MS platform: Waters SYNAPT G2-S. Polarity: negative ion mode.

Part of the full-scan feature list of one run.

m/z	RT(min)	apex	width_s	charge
429.102	2.04	2.4e3	20	-
347.134	2.04	2.1e3	16	-
231.087	2.04	2.1e3	29	-
401.106	2.04	1.8e3	44	-
313.091	2.04	1.7e3	24	-
191.035	2.04	1.6e3	41	-
204.981	2.12	3.3e5	12	-
194.046	2.12	7.0e4	12	-
361.149	2.12	6.9e4	17	1
150.056	2.12	2.7e4	20	-
375.128	2.12	1.5e4	36	-
341.089	2.12	1.3e4	24	1
144.046	2.12	1.0e4	13	-
217.017	2.12	9.3e3	20	-
291.053	2.12	9.0e3	17	-
543.133	2.12	9.0e3	24	1
187.007	2.12	8.5e3	20	-
247.028	2.12	7.9e3	17	-
399.092	2.12	7.9e3	17	-
385.113	2.12	7.6e3	17	-
335.134	2.12	6.3e3	20	-
111.009	2.12	6.0e3	20	-
337.054	2.12	4.6e3	32	-
261.087	2.12	4.5e3	22	-
343.102	2.12	4.2e3	24	-
232.993	2.12	4.2e3	36	-
417.175	2.12	4.1e3	17	-
209.044	2.12	4.0e3	20	-
301.128	2.12	3.9e3	17	-
145.050	2.12	3.7e3	20	-
445.206	2.12	3.7e3	45	-
401.146	2.12	3.7e3	13	-
277.038	2.12	3.3e3	16	-
288.090	2.12	3.3e3	29	-
413.107	2.12	3.2e3	29	-
387.128	2.12	3.1e3	17	-
353.087	2.12	2.4e3	25	-
411.092	2.12	2.3e3	16	-
258.043	2.12	2.2e3	17	-
565.115	2.12	2.1e3	24	-
